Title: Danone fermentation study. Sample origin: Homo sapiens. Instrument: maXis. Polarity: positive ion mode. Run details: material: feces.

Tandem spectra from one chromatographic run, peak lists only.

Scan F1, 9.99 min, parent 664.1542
"ProductMz","Height (%)"
"661.958","41"
"621.422","40"
"273.188","49"
"247.828","62"
"233.176","53"
"186.125","100"
"175.134","72"
"117.091","70"
"87.045","39"
"81.031","57"

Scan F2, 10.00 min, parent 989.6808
"ProductMz","Height (%)"
"989.683","100"
"987.705","18"
"987.202","17"
"986.688","18"
"986.192","10"
"966.151","4"
"203.125","2"
"175.134","3"
"117.090","3"
"87.043","5"

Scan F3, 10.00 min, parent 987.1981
"ProductMz","Height (%)"
"987.202","100"
"985.222","30"
"984.708","30"
"984.197","39"
"983.716","35"
"966.172","42"
"965.658","37"
"186.123","30"
"117.090","60"
"87.043","89"

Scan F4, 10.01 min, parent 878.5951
"ProductMz","Height (%)"
"878.594","100"
"876.619","38"
"876.129","34"
"875.613","9"
"874.607","16"
"856.593","9"
"856.086","16"
"855.600","15"
"827.077","9"
"337.103","19"

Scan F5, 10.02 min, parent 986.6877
"ProductMz","Height (%)"
"986.690","100"
"984.226","40"
"983.698","21"
"966.658","25"
"966.174","27"
"965.668","23"
"795.549","17"
"337.100","17"
"99.080","22"
"87.043","40"

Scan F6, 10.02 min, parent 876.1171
"ProductMz","Height (%)"
"876.115","36"
"874.607","38"
"874.109","74"
"873.595","100"
"873.498","16"
"873.079","67"
"872.573","82"
"856.107","19"
"560.516","15"
"99.080","17"

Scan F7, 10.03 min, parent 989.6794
"ProductMz","Height (%)"
"989.683","100"
"987.711","16"
"987.204","22"
"986.689","20"
"986.184","21"
"966.164","3"
"965.667","3"
"175.134","3"
"117.089","3"
"87.044","4"

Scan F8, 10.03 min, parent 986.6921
"ProductMz","Height (%)"
"986.689","100"
"984.215","28"
"983.720","24"
"966.655","29"
"966.169","63"
"965.658","66"
"621.417","35"
"203.127","24"
"117.090","35"
"87.043","90"

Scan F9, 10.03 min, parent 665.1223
"ProductMz","Height (%)"
"665.130","52"
"663.464","84"
"621.415","73"
"447.294","54"
"438.285","52"
"389.254","54"
"258.166","64"
"229.146","53"
"117.092","70"
"87.044","100"

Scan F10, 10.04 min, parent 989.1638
"ProductMz","Height (%)"
"989.168","100"
"987.205","28"
"986.690","31"
"986.189","26"
"966.675","3"
"966.172","8"
"965.664","5"
"679.461","2"
"87.044","7"
"81.031","3"

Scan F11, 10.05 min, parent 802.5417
"ProductMz","Height (%)"
"802.542","100"
"800.919","50"
"800.560","37"
"799.488","18"
"784.208","29"
"783.547","19"
"655.940","18"
"337.105","32"
"258.172","17"
"87.045","43"

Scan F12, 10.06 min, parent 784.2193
"ProductMz","Height (%)"
"784.210","100"
"782.559","25"
"782.228","26"
"781.895","21"
"679.459","8"
"496.330","7"
"447.287","6"
"438.286","7"
"389.252","7"
"175.133","8"

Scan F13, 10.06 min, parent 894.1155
"ProductMz","Height (%)"
"894.125","100"
"892.139","22"
"891.642","28"
"891.150","44"
"841.904","34"
"783.539","15"
"338.112","20"
"337.113","19"
"157.123","27"
"101.093","14"

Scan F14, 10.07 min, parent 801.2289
"ProductMz","Height (%)"
"801.232","64"
"783.532","48"
"738.978","28"
"667.459","28"
"592.400","28"
"467.298","30"
"364.946","34"
"285.856","30"
"87.044","100"
"81.032","34"

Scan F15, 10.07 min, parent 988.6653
"ProductMz","Height (%)"
"988.667","100"
"986.691","34"
"986.192","32"
"984.701","4"
"966.665","4"
"966.161","6"
"965.665","5"
"203.130","3"
"117.090","3"
"87.044","9"

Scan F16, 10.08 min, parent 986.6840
"ProductMz","Height (%)"
"986.689","100"
"984.720","25"
"984.209","18"
"983.707","21"
"966.664","20"
"966.167","53"
"965.664","52"
"679.462","17"
"87.045","79"
"81.031","13"

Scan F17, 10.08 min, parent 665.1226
"ProductMz","Height (%)"
"665.132","83"
"663.471","100"
"621.425","61"
"563.375","49"
"447.297","57"
"215.145","51"
"200.119","63"
"117.091","41"
"87.042","59"
"81.031","56"

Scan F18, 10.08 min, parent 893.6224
"ProductMz","Height (%)"
"893.621","100"
"892.111","14"
"891.712","8"
"891.658","9"
"891.145","17"
"890.945","9"
"841.576","9"
"728.482","9"
"722.764","8"
"337.108","8"

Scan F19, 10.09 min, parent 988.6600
"ProductMz","Height (%)"
"988.664","100"
"986.688","26"
"986.188","26"
"985.215","4"
"967.176","3"
"966.666","3"
"966.165","8"
"965.658","5"
"621.426","3"
"87.043","9"

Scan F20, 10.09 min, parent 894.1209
"ProductMz","Height (%)"
"894.124","100"
"892.154","7"
"891.654","8"
"891.143","18"
"890.624","7"
"475.292","6"
"365.136","9"
"157.123","11"
"87.041","7"
"81.035","9"

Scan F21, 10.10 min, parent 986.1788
"ProductMz","Height (%)"
"986.187","100"
"984.209","23"
"983.703","13"
"966.662","46"
"966.159","49"
"965.684","29"
"795.540","18"
"457.279","14"
"337.101","22"
"87.043","46"

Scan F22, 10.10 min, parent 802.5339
"ProductMz","Height (%)"
"802.538","100"
"800.887","56"
"800.556","37"
"799.567","22"
"799.225","10"
"784.534","11"
"783.535","11"
"295.857","8"
"117.091","18"
"87.042","18"

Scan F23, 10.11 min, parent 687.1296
"ProductMz","Height (%)"
"687.134","42"
"685.538","7"
"685.433","100"
"683.437","8"
"679.467","6"
"667.782","11"
"667.453","8"
"337.102","8"
"90.975","10"
"81.031","8"

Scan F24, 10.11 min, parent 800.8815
"ProductMz","Height (%)"
"800.884","100"
"799.208","25"
"797.534","34"
"655.964","25"
"496.845","22"
"475.288","27"
"383.247","26"
"337.098","22"
"267.839","22"
"255.151","25"

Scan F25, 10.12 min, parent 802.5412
"ProductMz","Height (%)"
"802.536","100"
"800.877","31"
"800.559","30"
"799.562","16"
"787.228","9"
"783.876","12"
"496.331","9"
"389.274","10"
"337.109","14"
"87.041","9"

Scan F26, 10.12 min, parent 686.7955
"ProductMz","Height (%)"
"686.802","100"
"684.801","9"
"684.451","14"
"667.090","15"
"305.855","8"
"273.187","10"
"267.175","17"
"175.128","9"
"117.090","14"
"115.075","18"

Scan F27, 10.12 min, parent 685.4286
"ProductMz","Height (%)"
"685.432","100"
"683.438","7"
"683.168","7"
"667.476","5"
"666.685","6"
"383.145","5"
"313.197","5"
"291.218","5"
"177.115","7"
"175.135","5"

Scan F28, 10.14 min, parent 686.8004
"ProductMz","Height (%)"
"686.803","100"
"684.953","12"
"684.806","11"
"684.472","8"
"667.453","7"
"325.222","8"
"133.084","8"
"117.090","8"
"115.073","9"
"81.028","9"

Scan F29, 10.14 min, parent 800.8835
"ProductMz","Height (%)"
"800.883","100"
"799.229","41"
"797.454","21"
"796.878","21"
"795.538","21"
"365.142","27"
"363.910","19"
"337.100","31"
"87.043","51"
"81.032","19"

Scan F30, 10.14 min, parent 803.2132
"ProductMz","Height (%)"
"803.215","100"
"801.551","34"
"801.224","54"
"800.889","48"
"800.548","44"
"783.877","20"
"783.537","19"
"327.182","13"
"200.124","14"
"87.042","18"
